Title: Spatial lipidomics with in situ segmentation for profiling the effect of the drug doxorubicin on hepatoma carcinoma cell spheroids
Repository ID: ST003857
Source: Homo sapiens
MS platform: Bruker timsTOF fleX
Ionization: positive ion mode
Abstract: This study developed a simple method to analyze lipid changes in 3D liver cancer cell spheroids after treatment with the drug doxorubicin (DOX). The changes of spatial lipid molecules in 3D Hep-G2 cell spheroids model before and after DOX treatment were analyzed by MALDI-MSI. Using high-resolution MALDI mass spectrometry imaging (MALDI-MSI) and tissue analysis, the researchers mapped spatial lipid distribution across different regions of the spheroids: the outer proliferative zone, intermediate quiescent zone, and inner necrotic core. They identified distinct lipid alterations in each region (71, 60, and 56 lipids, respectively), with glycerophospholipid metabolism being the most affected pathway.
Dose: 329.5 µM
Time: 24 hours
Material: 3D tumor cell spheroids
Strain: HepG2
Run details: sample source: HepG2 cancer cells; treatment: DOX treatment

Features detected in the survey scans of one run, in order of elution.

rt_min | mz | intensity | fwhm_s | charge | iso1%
4.03 | 527.151 | 5.8e3 | 2 | 1 | 22
4.03 | 395.111 | 5.4e3 | 2 | 1 | 17
4.04 | 760.574 | 8.3e3 | 1 | 1 | 47
4.04 | 732.544 | 7.9e3 | 1 | 1 | 42
4.04 | 786.590 | 5.6e3 | 1 | 1 | 49
4.04 | 758.559 | 5.5e3 | 1 | 1 | 47
4.04 | 361.967 | 6.4e3 | 1 | - | -
4.05 | 184.070 | 1.8e4 | 1 | - | -
4.06 | 395.111 | 8.4e3 | 1 | 1 | 15
4.06 | 261.084 | 4.6e3 | 1 | 1 | 12
4.06 | 283.066 | 4.2e3 | 1 | - | -
4.10 | 273.035 | 1.2e4 | 1 | 1 | 17
4.10 | 760.574 | 7.0e3 | 1 | 1 | 41
4.12 | 395.111 | 8.5e3 | 1 | 1 | 17
4.12 | 527.151 | 4.8e3 | 1 | 1 | 24
4.12 | 283.066 | 4.3e3 | 1 | 1 | 11
4.12 | 261.084 | 5.5e3 | 1 | - | -
4.13 | 357.973 | 4.3e3 | 0 | 1 | 24
4.13 | 361.967 | 9.3e3 | 1 | - | -
4.13 | 362.973 | 4.1e3 | 1 | - | -
4.13 | 760.575 | 1.1e4 | 1 | 1 | 46
4.13 | 732.544 | 9.4e3 | 1 | 1 | 42
4.13 | 786.590 | 7.7e3 | 1 | 1 | 49
4.13 | 433.233 | 4.6e3 | 1 | 1 | 31
4.14 | 395.111 | 5.4e3 | 1 | - | -
4.14 | 527.152 | 4.4e3 | 2 | - | -
4.16 | 760.575 | 1.1e4 | 1 | 1 | 42
4.16 | 732.544 | 1.0e4 | 1 | 1 | 52
4.16 | 786.590 | 7.5e3 | 1 | 1 | 52
4.16 | 758.560 | 7.1e3 | 1 | 1 | 50
4.18 | 184.070 | 1.8e4 | 1 | - | -
4.18 | 457.014 | 6.2e3 | 0 | - | -
4.18 | 348.066 | 4.7e3 | 0 | 1 | 15
4.18 | 261.084 | 4.5e3 | 1 | 1 | 12
4.18 | 283.066 | 4.5e3 | 1 | 1 | 10
4.18 | 527.152 | 4.3e3 | 1 | 1 | 18
4.18 | 395.111 | 1.0e4 | 1 | 1 | 13
4.20 | 760.575 | 7.1e3 | 2 | - | -
4.20 | 732.544 | 6.4e3 | 2 | 1 | 42
4.20 | 786.591 | 4.7e3 | 2 | - | -
4.20 | 758.560 | 4.4e3 | 2 | 1 | 46
4.21 | 273.036 | 8.8e3 | 0 | 1 | 20
4.22 | 283.066 | 4.4e3 | 1 | - | -
4.23 | 760.575 | 5.5e3 | 1 | 1 | 50
4.23 | 732.544 | 4.7e3 | 1 | 1 | 47
4.24 | 395.111 | 8.7e3 | 1 | 1 | 12
4.24 | 261.084 | 5.3e3 | 1 | 1 | 10
4.24 | 527.152 | 4.9e3 | 1 | 1 | 22
4.24 | 283.066 | 4.5e3 | 1 | 1 | 10
4.25 | 786.591 | 7.1e3 | 1 | 1 | 49
4.25 | 760.575 | 1.0e4 | 1 | 1 | 44
4.25 | 732.544 | 9.6e3 | 1 | 1 | 43
4.25 | 758.560 | 6.4e3 | 1 | 1 | 45
4.25 | 274.039 | 3.9e3 | 1 | - | -
4.25 | 361.967 | 7.8e3 | 1 | - | -
4.25 | 357.973 | 4.2e3 | 1 | 1 | 25
4.25 | 247.085 | 4.0e3 | 1 | 1 | 18
4.27 | 395.111 | 8.3e3 | 1 | 1 | 15
4.28 | 527.152 | 5.9e3 | 2 | - | -
4.29 | 758.560 | 7.0e3 | 1 | 1 | 49
4.29 | 184.070 | 2.2e4 | 1 | 1 | 5
4.29 | 760.575 | 1.2e4 | 1 | 1 | 40
4.29 | 732.544 | 1.2e4 | 1 | 1 | 39
4.29 | 786.591 | 8.1e3 | 1 | 1 | 46
4.29 | 433.233 | 4.4e3 | 1 | 1 | 34
4.30 | 184.070 | 1.3e4 | 1 | - | -
4.30 | 457.014 | 4.4e3 | 0 | - | -
4.31 | 395.111 | 9.5e3 | 1 | - | -
4.31 | 283.066 | 5.4e3 | 1 | 1 | 10
4.31 | 261.084 | 5.3e3 | 1 | 1 | 9
4.31 | 527.151 | 4.0e3 | 1 | - | -
4.32 | 760.575 | 8.4e3 | 2 | 1 | 41
4.32 | 732.544 | 7.9e3 | 2 | 1 | 45
4.32 | 786.591 | 5.5e3 | 2 | 1 | 50
4.32 | 782.557 | 5.0e3 | 2 | 1 | 47
4.32 | 758.560 | 5.0e3 | 2 | - | -
4.34 | 273.035 | 1.8e4 | 0 | 1 | 16
4.34 | 361.967 | 4.7e3 | 0 | - | -
4.34 | 283.066 | 4.1e3 | 1 | 1 | 11
4.35 | 760.575 | 7.1e3 | 0 | 1 | 48
4.35 | 273.036 | 6.5e3 | 0 | 1 | 19
4.35 | 732.545 | 6.2e3 | 1 | 1 | 45
4.35 | 786.591 | 4.5e3 | 1 | 1 | 51
4.35 | 758.560 | 4.2e3 | 1 | 1 | 47
4.36 | 395.111 | 1.1e4 | 1 | 1 | 13
4.36 | 283.066 | 7.0e3 | 0 | 1 | 7
4.36 | 261.084 | 6.7e3 | 1 | 1 | 10
4.36 | 527.151 | 5.6e3 | 1 | 1 | 18
4.36 | 203.049 | 5.0e3 | 1 | 1 | 8
4.37 | 760.575 | 1.5e4 | 0 | 1 | 43
4.37 | 732.544 | 1.4e4 | 0 | 1 | 42
4.37 | 361.967 | 1.1e4 | 1 | 1 | 35
4.37 | 758.559 | 1.1e4 | 0 | 1 | 41
4.37 | 786.591 | 9.6e3 | 0 | 1 | 53
4.37 | 706.529 | 4.2e3 | 0 | 1 | 39
4.37 | 357.973 | 3.9e3 | 1 | 1 | 28
4.37 | 184.070 | 2.2e4 | 1 | 1 | 6
4.39 | 395.111 | 6.0e3 | 2 | 1 | 17
4.40 | 527.151 | 5.9e3 | 2 | 1 | 19
4.42 | 786.590 | 7.2e3 | 1 | 1 | 46
